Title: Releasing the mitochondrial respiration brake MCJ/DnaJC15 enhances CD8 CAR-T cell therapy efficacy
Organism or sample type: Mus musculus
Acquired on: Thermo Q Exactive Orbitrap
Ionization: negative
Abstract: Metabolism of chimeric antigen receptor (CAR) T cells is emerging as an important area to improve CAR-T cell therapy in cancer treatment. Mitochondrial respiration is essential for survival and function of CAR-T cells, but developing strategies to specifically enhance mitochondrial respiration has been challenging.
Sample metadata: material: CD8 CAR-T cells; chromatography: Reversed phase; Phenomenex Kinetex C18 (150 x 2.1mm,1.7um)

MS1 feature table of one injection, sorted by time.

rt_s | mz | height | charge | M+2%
36 | 447.063 | 7.0e4 | - | -
36 | 126.965 | 4.5e5 | - | -
36 | 144.870 | 3.8e5 | - | -
36 | 176.859 | 8.6e4 | - | -
36 | 240.937 | 7.4e4 | - | -
36 | 168.914 | 6.6e4 | - | -
36 | 204.004 | 3.7e5 | 1 | -
36 | 238.940 | 1.8e5 | - | -
36 | 132.900 | 1.3e5 | - | -
36 | 224.924 | 1.3e5 | - | -
36 | 189.861 | 1.0e5 | - | -
36 | 219.970 | 8.7e4 | - | -
36 | 174.840 | 8.4e4 | - | -
36 | 191.056 | 7.9e4 | - | -
36 | 99.926 | 6.5e4 | - | -
36 | 239.938 | 6.1e4 | - | -
36 | 191.858 | 6.0e4 | - | -
36 | 306.077 | 6.1e5 | 1 | -
36 | 223.927 | 4.3e5 | - | -
36 | 133.014 | 2.8e5 | - | -
36 | 195.051 | 2.5e5 | - | -
36 | 194.906 | 2.5e5 | - | -
36 | 88.004 | 2.2e5 | - | -
36 | 189.989 | 2.0e5 | - | -
36 | 155.866 | 2.0e5 | - | -
36 | 225.923 | 1.2e5 | - | -
36 | 78.959 | 1.2e5 | - | -
36 | 233.078 | 1.2e5 | - | -
36 | 189.052 | 1.2e5 | - | -
36 | 179.860 | 9.0e4 | - | -
36 | 182.862 | 8.5e4 | - | -
36 | 203.067 | 8.4e4 | - | -
36 | 215.067 | 7.3e4 | - | -
36 | 227.919 | 6.7e4 | - | -
36 | 219.087 | 6.6e4 | - | -
36 | 207.051 | 6.5e4 | - | -
37 | 72.993 | 3.1e5 | - | -
37 | 153.869 | 2.5e5 | - | -
37 | 132.946 | 2.0e5 | - | -
37 | 220.940 | 1.4e5 | - | -
37 | 100.004 | 1.3e5 | - | -
37 | 198.954 | 8.9e4 | - | -
37 | 102.020 | 7.6e4 | - | -
37 | 172.843 | 7.3e4 | - | -
37 | 154.869 | 6.0e4 | - | -
37 | 217.083 | 5.9e4 | - | -
37 | 102.056 | 4.3e5 | - | -
37 | 88.040 | 3.2e5 | - | -
37 | 171.041 | 2.4e5 | - | -
37 | 333.059 | 2.4e5 | 1 | -
37 | 80.975 | 2.3e5 | - | -
37 | 193.035 | 2.3e5 | - | -
37 | 445.053 | 1.8e5 | - | -
37 | 184.986 | 1.5e5 | - | -
37 | 165.040 | 1.4e5 | - | -
37 | 115.004 | 1.3e5 | - | -
37 | 100.934 | 1.2e5 | - | -
37 | 114.020 | 1.2e5 | - | -
37 | 338.989 | 1.1e5 | - | -
37 | 258.038 | 7.4e4 | - | -
37 | 160.062 | 7.1e4 | - | -
37 | 171.006 | 6.6e4 | - | -
37 | 191.020 | 4.3e5 | 1 | -
37 | 135.030 | 4.1e5 | - | -
37 | 245.043 | 2.5e5 | - | -
37 | 130.889 | 2.4e5 | - | -
37 | 259.022 | 2.3e5 | - | -
37 | 140.976 | 2.3e5 | - | -
37 | 120.032 | 1.5e5 | - | -
37 | 267.072 | 7.4e4 | - | -
37 | 252.942 | 6.5e4 | - | -
37 | 360.070 | 6.3e4 | - | -
37 | 308.099 | 3.4e5 | 1 | -
37 | 140.012 | 2.0e5 | - | -
37 | 174.956 | 1.7e5 | - | -
37 | 565.048 | 1.0e5 | - | -
37 | 141.031 | 7.9e4 | - | -
37 | 694.002 | 6.5e4 | - | -
37 | 253.086 | 6.1e4 | - | -
37 | 836.009 | 5.9e4 | - | -
38 | 315.042 | 5.4e5 | 1 | -
38 | 148.864 | 3.9e5 | - | -
38 | 161.842 | 3.9e5 | 1 | -
38 | 159.845 | 3.7e5 | - | -
38 | 199.805 | 3.7e5 | - | -
38 | 70.946 | 3.3e5 | - | -
38 | 239.017 | 3.3e5 | - | -
38 | 142.973 | 3.0e5 | - | -
38 | 169.831 | 2.9e5 | - | -
38 | 72.943 | 2.4e5 | - | -
38 | 170.829 | 2.4e5 | - | -
38 | 195.976 | 2.2e5 | - | -
38 | 193.979 | 1.7e5 | - | -
38 | 158.847 | 1.2e5 | - | -
38 | 838.007 | 1.2e5 | - | -
38 | 197.973 | 1.1e5 | - | -
38 | 89.970 | 8.1e4 | - | -
38 | 189.976 | 7.9e4 | - | -
38 | 203.992 | 7.6e4 | - | -
38 | 128.892 | 5.4e5 | - | -
